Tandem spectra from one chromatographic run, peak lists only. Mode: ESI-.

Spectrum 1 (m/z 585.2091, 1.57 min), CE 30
1. 75.0072  47
2. 275.1970  90
3. 481.1979  377
4. 509.1934  999
5. 509.2101  163
6. 541.2252  252
7. 541.2390  126

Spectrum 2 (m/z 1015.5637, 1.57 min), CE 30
1. 379.1150  87
2. 397.1320  355
3. 415.1471  91
4. 476.3171  97
5. 503.3239  999
6. 653.3120  152
7. 699.3342  177
8. 699.3616  294
9. 699.3725  79
10. 955.5245  184

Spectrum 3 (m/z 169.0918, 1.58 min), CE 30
1. 43.0196  250
2. 96.9571  624
3. 97.0328  999
4. 125.0611  142

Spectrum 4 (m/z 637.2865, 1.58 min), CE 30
1. 122.9752  128
2. 124.9741  242
3. 133.0470  33
4. 235.0844  531
5. 253.2195  551
6. 275.0703  718
7. 297.1784  497
8. 297.2061  99
9. 533.2641  999
10. 533.3007  133

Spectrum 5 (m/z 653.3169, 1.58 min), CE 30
1. 229.1944  158
2. 229.2160  32
3. 253.0940  433
4. 273.1826  351
5. 464.3169  999
6. 531.1447  32
7. 531.1705  80

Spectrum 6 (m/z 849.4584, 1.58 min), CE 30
1. 335.2122  7
2. 458.2636  57
3. 459.2569  57
4. 686.5334  30
5. 730.5859  61
6. 745.5881  41
7. 748.5327  41
8. 811.6559  11
9. 815.6027  65
10. 849.4663  999

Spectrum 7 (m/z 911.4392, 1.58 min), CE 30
1. 156.0646  44
2. 379.1217  44
3. 399.1438  730
4. 722.5075  999

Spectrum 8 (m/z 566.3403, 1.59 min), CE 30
1. 126.0567  13
2. 152.9949  24
3. 251.1047  7
4. 275.1964  10
5. 283.2583  15
6. 405.2765  36
7. 423.2870  83
8. 451.3190  11
9. 564.5389  8
10. 566.3438  999

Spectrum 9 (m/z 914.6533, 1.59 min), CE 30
1. 103.0030  165
2. 567.3339  35
3. 725.5320  40
4. 756.5878  68
5. 810.6473  999
6. 914.6599  621

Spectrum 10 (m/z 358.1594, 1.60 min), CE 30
1. 75.0075  36
2. 98.0964  85
3. 107.0639  34
4. 125.0577  47
5. 142.0874  999
6. 169.0484  209
7. 169.0858  73
8. 169.0942  30

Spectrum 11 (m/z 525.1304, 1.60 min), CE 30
1. 174.0105  255
2. 220.0172  550
3. 231.9893  245
4. 246.0016  607
5. 265.1133  263
6. 289.1768  959
7. 332.2628  999
8. 336.2261  502
9. 395.2640  256
10. 396.2614  867

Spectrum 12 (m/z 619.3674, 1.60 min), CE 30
1. 421.2731  55
2. 542.3321  41
3. 592.3604  999
4. 619.3728  815

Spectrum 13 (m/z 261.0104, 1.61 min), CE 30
1. 41.0061  70
2. 42.0036  110
3. 61.9877  95
4. 71.0114  183
5. 79.9602  173
6. 96.0439  119
7. 120.9967  226
8. 166.0086  31
9. 166.0294  249
10. 234.0422  999

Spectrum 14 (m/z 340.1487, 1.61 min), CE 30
1. 59.0157  859
2. 61.9916  330
3. 71.0150  235
4. 142.0896  999
5. 145.0173  504
6. 169.0874  182
7. 248.9905  661

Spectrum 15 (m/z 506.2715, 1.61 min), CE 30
1. 148.0070  230
2. 169.0509  205
3. 255.2147  201
4. 317.2089  196
5. 317.2238  168
6. 335.2295  519
7. 406.2666  190
8. 424.2821  130
9. 479.3294  999
10. 479.3650  344

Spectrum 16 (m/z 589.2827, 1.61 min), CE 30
1. 75.0097  60
2. 103.0022  156
3. 150.0021  75
4. 156.0650  287
5. 157.0689  112
6. 199.0633  85
7. 226.0701  74
8. 322.0656  78
9. 399.1378  404
10. 400.1413  999

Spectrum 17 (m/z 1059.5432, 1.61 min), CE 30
1. 75.0088  90
2. 103.0009  448
3. 397.1272  166
4. 699.3483  317
5. 766.5449  87
6. 766.5721  87
7. 794.6066  88
8. 870.5919  246
9. 955.5288  419
10. 1059.5408  999

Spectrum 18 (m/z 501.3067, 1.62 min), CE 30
1. 419.2552  248
2. 474.3001  999

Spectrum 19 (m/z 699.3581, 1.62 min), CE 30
1. 156.0755  190
2. 253.0894  193
3. 301.2151  818
4. 397.1358  999
5. 415.1530  959
6. 419.2653  187
7. 474.2974  993
8. 573.3079  436
9. 672.5110  591
10. 672.5390  236

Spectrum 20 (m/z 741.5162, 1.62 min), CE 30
1. 230.1018  38
2. 231.1097  48
3. 301.2138  43
4. 552.3322  228
5. 741.5195  999

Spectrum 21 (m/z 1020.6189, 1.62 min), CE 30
1. 61.9889  999
2. 148.0119  41
3. 276.2037  89
4. 379.1164  52
5. 657.3383  34
6. 682.3475  35
7. 684.3605  131
8. 831.5971  39
9. 935.5861  61
10. 960.5562  549

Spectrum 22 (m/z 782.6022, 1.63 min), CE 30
1. 119.0379  13
2. 179.0484  14
3. 476.3048  15
4. 503.3363  39
5. 602.5530  37
6. 620.5704  52
7. 720.5106  9
8. 755.5327  13
9. 764.5448  19
10. 782.6132  999

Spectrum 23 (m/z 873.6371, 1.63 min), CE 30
1. 61.9891  307
2. 710.5046  382
3. 754.5359  94
4. 769.5930  254
5. 813.6601  261
6. 823.6302  148
7. 873.6331  999

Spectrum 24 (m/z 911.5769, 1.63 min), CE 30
1. 303.2302  56
2. 397.1208  41
3. 399.1297  34
4. 722.5144  999
5. 794.6132  37
6. 911.5682  164

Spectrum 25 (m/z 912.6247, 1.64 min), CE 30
1. 103.0029  137
2. 399.1398  81
3. 722.5107  182
4. 723.5176  999
5. 749.5197  123
6. 808.6290  766
7. 862.5558  40
8. 862.5744  60
9. 862.6136  40
10. 912.6355  313

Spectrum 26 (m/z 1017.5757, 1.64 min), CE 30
1. 275.1999  169
2. 301.2161  179
3. 379.1238  166
4. 397.1341  208
5. 655.3320  397
6. 673.3502  149
7. 681.3465  532
8. 699.3553  306
9. 957.5192  156
10. 957.5645  999

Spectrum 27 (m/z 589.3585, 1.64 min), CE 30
1. 103.0035  87
2. 156.0675  205
3. 157.0696  88
4. 199.0614  44
5. 200.0609  41
6. 222.0790  46
7. 226.0741  52
8. 322.0841  41
9. 399.1404  358
10. 400.1437  999

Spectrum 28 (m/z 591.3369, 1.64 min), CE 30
1. 393.2404  40
2. 402.1493  30
3. 514.2899  51
4. 532.3022  108
5. 564.3279  999
6. 591.3446  469

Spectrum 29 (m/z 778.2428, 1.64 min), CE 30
1. 103.0047  88
2. 331.2663  817
3. 332.2692  53
4. 532.1768  134
5. 564.3505  275
6. 591.3479  70
7. 607.1674  143
8. 607.1894  999

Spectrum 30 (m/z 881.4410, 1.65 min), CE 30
1. 301.2209  11
2. 379.1216  13
3. 807.6094  84
4. 881.4433  999

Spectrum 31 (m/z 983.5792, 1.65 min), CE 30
1. 275.2054  608
2. 301.2105  502
3. 327.2404  872
4. 379.1247  638
5. 397.1320  999
6. 397.1483  461
7. 655.3391  494
8. 681.3558  906
9. 794.5625  761
10. 983.5787  967

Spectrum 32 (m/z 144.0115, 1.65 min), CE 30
1. 41.0076  639
2. 43.0217  491
3. 44.0233  746
4. 55.0225  741
5. 59.0157  767
6. 72.0177  848
7. 79.0202  999
8. 80.0208  894

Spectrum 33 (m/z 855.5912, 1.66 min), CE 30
1. 734.5242  43
2. 778.5952  44
3. 780.5856  67
4. 781.5958  999
5. 795.6190  162
6. 855.5785  87

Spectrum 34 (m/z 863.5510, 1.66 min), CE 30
1. 748.5275  102
2. 836.5447  999
3. 863.5598  160

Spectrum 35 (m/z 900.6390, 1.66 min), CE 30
1. 103.0023  212
2. 501.3158  34
3. 736.5146  56
4. 737.5531  195
5. 738.5783  42
6. 762.5385  57
7. 796.6368  999
8. 836.5106  89
9. 836.5941  134
10. 900.6369  561

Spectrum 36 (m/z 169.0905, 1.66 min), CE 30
1. 41.0059  433
2. 55.0199  585
3. 69.0352  702
4. 95.0501  440
5. 96.9613  222
6. 97.0290  999
7. 97.0656  333
8. 125.0573  252

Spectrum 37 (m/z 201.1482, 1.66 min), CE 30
1. 42.0008  60
2. 59.0152  999
3. 155.1415  318

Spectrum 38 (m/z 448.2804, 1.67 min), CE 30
1. 78.9591  189
2. 132.0126  198
3. 134.0062  368
4. 148.0045  177
5. 152.0139  131
6. 152.9944  361
7. 197.0648  149
8. 208.0353  191
9. 393.2422  999
10. 448.2827  618

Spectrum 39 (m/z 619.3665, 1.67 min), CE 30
1. 421.2719  41
2. 542.3161  61
3. 560.3219  53
4. 560.3417  32
5. 592.3583  999
6. 619.3715  746

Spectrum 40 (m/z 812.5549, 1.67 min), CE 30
1. 650.6060  23
2. 735.4791  11
3. 738.5117  35
4. 752.5533  38
5. 771.6039  14
6. 785.5394  145
7. 785.6024  8
8. 808.4730  8
9. 808.6191  11
10. 812.5584  999

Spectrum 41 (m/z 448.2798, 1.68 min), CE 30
1. 78.9587  331
2. 132.0125  176
3. 134.0055  152
4. 148.0077  133
5. 152.9889  163
6. 156.0654  123
7. 208.0347  95
8. 375.2287  127
9. 393.2358  999
10. 448.2855  765

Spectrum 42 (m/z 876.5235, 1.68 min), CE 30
1. 448.3333  70
2. 458.2569  142
3. 486.2965  999
4. 608.1842  61
5. 713.5588  66
6. 714.5787  66
7. 772.5121  218
8. 772.5405  241
9. 774.5219  276
10. 802.5786  141

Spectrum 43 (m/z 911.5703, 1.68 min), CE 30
1. 399.1406  39
2. 722.5137  999
3. 911.5625  108

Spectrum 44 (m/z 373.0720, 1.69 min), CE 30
1. 59.0148  44
2. 107.0018  31
3. 112.0417  32
4. 166.0128  999
5. 212.0526  79
6. 319.0820  67

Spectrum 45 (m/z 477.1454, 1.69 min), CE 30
1. 284.2634  157
2. 346.0980  78
3. 393.2297  80
4. 393.2473  68
5. 394.2418  128
6. 395.2491  345
7. 448.2686  86
8. 448.2902  88
9. 449.2729  89
10. 450.2920  999

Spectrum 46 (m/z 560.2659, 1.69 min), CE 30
1. 126.0592  258
2. 226.0782  192
3. 255.2360  204
4. 293.0597  175
5. 332.2645  419
6. 353.1022  240
7. 371.1286  344
8. 373.1066  197
9. 448.2829  999
10. 450.2897  216

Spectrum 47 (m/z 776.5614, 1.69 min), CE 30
1. 301.2296  27
2. 303.2284  41
3. 303.2370  18
4. 702.5504  282
5. 722.5055  517
6. 722.5666  28
7. 776.5573  999

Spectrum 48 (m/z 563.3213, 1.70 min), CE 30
1. 212.0641  54
2. 229.1925  280
3. 253.0863  999
4. 283.2408  249
5. 327.2274  701
6. 327.2528  134

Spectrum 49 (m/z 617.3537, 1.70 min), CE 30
1. 75.0093  31
2. 103.0028  72
3. 558.3130  121
4. 590.3392  999

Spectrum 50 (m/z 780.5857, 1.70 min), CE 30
1. 303.2310  27
2. 331.2613  21
3. 590.3602  38
4. 591.3333  47
5. 591.3597  19
6. 609.1738  58
7. 780.5945  999

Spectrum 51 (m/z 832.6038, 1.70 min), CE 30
1. 712.5688  119
2. 728.5458  96
3. 752.5588  159
4. 758.5959  295
5. 780.5560  149
6. 780.5949  149
7. 782.5748  150
8. 796.6377  616
9. 826.5829  77
10. 832.5982  999

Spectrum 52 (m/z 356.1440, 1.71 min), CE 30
1. 123.0477  57
2. 123.0939  999
3. 126.0588  64
4. 127.0644  64
5. 134.0449  112
6. 134.0543  39
7. 167.0848  205
8. 338.2468  83

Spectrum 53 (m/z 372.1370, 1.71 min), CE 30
1. 59.0127  118
2. 112.0148  54
3. 124.0429  181
4. 139.0880  999
5. 143.0364  31
6. 151.0413  358
7. 156.0677  502
8. 160.0023  43
9. 183.0787  104

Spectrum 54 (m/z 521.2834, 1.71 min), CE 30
1. 152.9953  230
2. 216.0945  74
3. 285.2827  34
4. 293.2448  999
5. 494.3052  67
6. 494.3247  45
7. 521.2806  517

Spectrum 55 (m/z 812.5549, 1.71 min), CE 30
1. 632.5834  9
2. 650.6083  6
3. 782.6047  29
4. 785.5425  104
5. 794.5259  17
6. 812.5596  999

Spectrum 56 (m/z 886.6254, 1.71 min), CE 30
1. 75.0082  47
2. 103.0019  165
3. 602.5471  46
4. 697.5231  74
5. 780.5826  289
6. 782.5718  131
7. 782.6192  999
8. 826.6714  108
9. 886.6180  272
10. 886.6377  391

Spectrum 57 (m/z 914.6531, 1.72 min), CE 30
1. 75.0075  34
2. 103.0031  205
3. 724.5261  45
4. 725.5201  107
5. 810.6437  999
6. 914.6553  738

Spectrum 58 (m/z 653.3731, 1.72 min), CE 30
1. 253.0909  107
2. 273.1841  33
3. 464.3123  999

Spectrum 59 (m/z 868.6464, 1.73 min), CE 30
1. 706.4807  35
2. 706.5162  35
3. 749.5384  45
4. 764.5530  120
5. 783.6089  30
6. 794.5726  187
7. 794.6147  31
8. 808.6329  999

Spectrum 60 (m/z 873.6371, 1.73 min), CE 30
1. 61.9892  749
2. 711.5339  104
3. 754.5377  86
4. 769.5927  173
5. 799.6050  44
6. 812.6295  89
7. 813.6601  155
8. 873.6434  999

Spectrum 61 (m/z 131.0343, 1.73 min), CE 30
1. 100.9354  999

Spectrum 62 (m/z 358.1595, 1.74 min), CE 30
1. 98.0989  39
2. 142.0873  999
3. 169.0513  78
4. 169.0876  261

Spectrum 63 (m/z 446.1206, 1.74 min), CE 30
1. 132.0124  999

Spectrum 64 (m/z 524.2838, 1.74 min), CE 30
1. 161.0429  31
2. 273.2225  64
3. 317.2100  129
4. 331.2637  480
5. 335.2215  999
6. 395.2589  243

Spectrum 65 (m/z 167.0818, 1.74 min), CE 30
1. 42.0017  999
2. 59.0210  592

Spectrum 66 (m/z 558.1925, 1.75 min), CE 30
1. 126.0548  285
2. 192.0682  54
3. 199.0580  94
4. 210.0401  68
5. 244.0253  47
6. 258.0578  51
7. 275.2008  42
8. 291.0604  41
9. 369.1305  999
10. 369.2138  33

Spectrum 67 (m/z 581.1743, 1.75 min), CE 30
1. 112.0398  64
2. 142.0498  999
3. 177.0291  523
4. 223.0703  316
5. 267.0620  317
6. 267.0903  47
7. 267.0998  139
8. 346.1087  92
9. 392.1092  345
10. 392.1440  53

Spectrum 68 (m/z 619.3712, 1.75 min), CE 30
1. 421.2692  36
2. 542.3210  68
3. 560.3322  57
4. 592.3624  999
5. 619.3732  690

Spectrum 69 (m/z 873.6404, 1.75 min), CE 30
1. 61.9885  999
2. 752.5609  214
3. 752.5909  33
4. 813.6360  223
5. 826.6683  52
6. 873.6511  942

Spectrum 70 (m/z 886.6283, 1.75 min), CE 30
1. 103.0032  171
2. 782.6147  999
3. 782.6702  31
4. 886.6209  464

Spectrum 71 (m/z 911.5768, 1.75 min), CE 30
1. 722.5148  999

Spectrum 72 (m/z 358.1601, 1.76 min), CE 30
1. 98.0957  76
2. 142.0868  999
3. 169.0509  71
4. 169.0866  102
5. 169.0963  44

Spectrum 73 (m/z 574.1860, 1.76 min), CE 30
1. 61.9884  143
2. 156.0658  461
3. 185.0447  225
4. 210.0391  105
5. 226.0678  67
6. 278.2199  93
7. 342.1228  65
8. 358.0888  56
9. 367.1097  309
10. 385.1232  999

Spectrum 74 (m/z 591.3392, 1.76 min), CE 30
1. 393.2448  53
2. 514.3008  80
3. 532.3018  59
4. 564.3331  999
5. 591.3420  484

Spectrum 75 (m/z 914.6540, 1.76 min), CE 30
1. 75.0079  32
2. 103.0034  223
3. 725.5309  96
4. 808.6386  58
5. 809.6373  33
6. 810.6519  999
7. 914.6571  907

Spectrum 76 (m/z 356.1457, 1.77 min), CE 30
1. 123.0910  999
2. 127.0550  44
3. 134.0441  38
4. 140.0740  39
5. 165.0588  43
6. 167.0807  225
7. 320.2302  35

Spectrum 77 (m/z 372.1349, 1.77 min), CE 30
1. 59.0154  66
2. 89.0212  58
3. 107.0505  61
4. 124.0396  69
5. 139.0866  552
6. 151.0401  999
7. 156.0646  391
8. 161.0440  105
9. 183.0037  65
10. 183.0689  386

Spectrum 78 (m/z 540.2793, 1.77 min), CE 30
1. 155.0695  39
2. 169.0866  58
3. 185.0833  32
4. 195.1435  57
5. 205.1567  31
6. 315.1966  55
7. 333.2038  60
8. 351.2163  999

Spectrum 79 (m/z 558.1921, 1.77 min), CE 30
1. 126.0565  377
2. 192.0657  53
3. 198.0428  31
4. 199.0525  31
5. 212.0548  45
6. 226.0708  38
7. 244.0285  38
8. 326.1229  31
9. 337.0927  32
10. 369.1298  999

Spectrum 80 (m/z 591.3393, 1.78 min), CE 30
1. 393.2358  62
2. 514.2931  62
3. 532.2906  35
4. 532.3086  39
5. 564.3317  999
6. 591.3381  517

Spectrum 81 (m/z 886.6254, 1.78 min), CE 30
1. 103.0025  319
2. 602.5553  37
3. 782.6185  999
4. 810.6321  235
5. 810.6576  149
6. 886.6385  321

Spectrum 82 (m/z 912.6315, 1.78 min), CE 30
1. 103.0024  91
2. 722.5137  122
3. 723.5164  999
4. 808.6317  593
5. 912.6339  334

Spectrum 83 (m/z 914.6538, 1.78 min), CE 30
1. 103.0031  185
2. 724.5220  49
3. 725.5295  66
4. 810.6482  999
5. 914.6549  788

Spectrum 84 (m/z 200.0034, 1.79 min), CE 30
1. 41.9987  281
2. 59.0163  999
3. 68.0134  715
4. 79.9561  775
5. 141.9988  689

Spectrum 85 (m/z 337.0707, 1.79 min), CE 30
1. 61.9871  32
2. 70.0301  161
3. 97.0641  33
4. 120.0147  104
5. 129.0542  31
6. 138.0535  72
7. 148.0072  161
8. 275.2340  135
9. 318.9828  61
10. 319.2287  999

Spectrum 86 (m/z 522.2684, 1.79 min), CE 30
1. 143.0344  46
2. 243.1714  71
3. 271.2056  999
4. 293.2503  50
5. 294.2469  75
6. 315.1997  488
7. 329.2447  33
8. 333.2052  598

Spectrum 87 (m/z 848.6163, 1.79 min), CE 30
1. 458.2611  81
2. 659.5089  26
3. 729.5667  12
4. 744.4987  39
5. 774.5313  20
6. 810.6340  82
7. 810.6599  12
8. 812.6397  25
9. 812.6776  33
10. 848.6258  999

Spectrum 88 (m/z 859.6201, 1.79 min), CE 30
1. 61.9887  475
2. 349.2037  79
3. 755.5703  87
4. 785.5606  148
5. 798.6328  60
6. 799.6113  149
7. 799.6376  253
8. 809.6117  60
9. 848.6179  123
10. 859.6136  999

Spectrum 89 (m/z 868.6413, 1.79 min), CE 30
1. 705.4731  55
2. 706.4921  87
3. 764.5528  94
4. 783.6290  55
5. 794.5681  123
6. 808.6371  999

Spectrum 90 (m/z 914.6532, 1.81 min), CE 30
1. 103.0030  195
2. 724.5264  32
3. 725.5302  103
4. 796.6297  66
5. 810.6434  999
6. 914.6592  716

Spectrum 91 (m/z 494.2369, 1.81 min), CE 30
1. 83.0544  172
2. 134.0711  545
3. 135.0836  175
4. 143.0363  180
5. 177.1268  226
6. 225.1609  961
7. 243.1748  999
8. 287.1724  319
9. 305.1642  593
10. 305.1807  165

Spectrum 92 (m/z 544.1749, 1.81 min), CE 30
1. 126.0553  405
2. 185.0465  460
3. 212.0556  279
4. 226.0678  797
5. 319.2280  987
6. 324.1125  284
7. 337.1068  600
8. 337.2348  953
9. 351.1230  380
10. 355.1158  999

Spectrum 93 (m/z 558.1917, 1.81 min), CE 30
1. 126.0550  215
2. 192.0636  50
3. 199.0604  60
4. 337.1015  43
5. 369.1279  999

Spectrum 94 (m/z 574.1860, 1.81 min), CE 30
1. 61.9883  137
2. 142.0543  45
3. 156.0668  698
4. 185.0466  251
5. 208.0607  38
6. 210.0397  173
7. 226.0742  119
8. 358.0941  93
9. 367.1118  394
10. 385.1225  999

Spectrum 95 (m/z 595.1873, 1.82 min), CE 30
1. 103.0025  153
2. 156.0619  245
3. 172.0388  158
4. 261.0934  146
5. 272.0944  199
6. 280.1201  859
7. 307.1173  238
8. 335.1375  166
9. 352.1109  453
10. 379.1193  999

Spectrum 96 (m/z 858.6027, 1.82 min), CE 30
1. 61.9881  203
2. 103.0041  282
3. 754.5858  389
4. 782.6202  424
5. 784.5452  311
6. 784.5847  368
7. 784.6111  170
8. 798.6354  999
9. 808.6180  144
10. 858.6061  648

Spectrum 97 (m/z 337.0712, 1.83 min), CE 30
1. 70.0304  338
2. 81.0322  50
3. 120.0120  40
4. 148.0080  999
5. 274.2293  30
6. 319.2190  344
7. 319.2474  66

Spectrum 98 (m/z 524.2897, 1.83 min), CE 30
1. 273.2221  297
2. 317.2109  284
3. 331.2620  133
4. 335.2231  999
5. 395.2583  157
6. 524.2955  722

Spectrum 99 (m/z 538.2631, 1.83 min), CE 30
1. 155.0707  108
2. 169.0865  61
3. 239.1331  67
4. 313.1687  110
5. 317.2022  77
6. 331.1909  68
7. 335.2335  74
8. 349.2001  999
9. 395.2631  62
10. 524.3074  142

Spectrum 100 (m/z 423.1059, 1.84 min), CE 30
1. 41.9987  57
2. 162.0610  56
3. 174.0213  73
4. 234.0438  999

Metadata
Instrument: ABI Sciex 6600 TripleTOF
Run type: pooled QC
Method: HILIC, negative mode
Sample: material: Holobiont; chromatography: HILIC; ACQUITY UPLC BEH Amide (100 x 2.1mm,1.7um); sample source: holobiont
Project: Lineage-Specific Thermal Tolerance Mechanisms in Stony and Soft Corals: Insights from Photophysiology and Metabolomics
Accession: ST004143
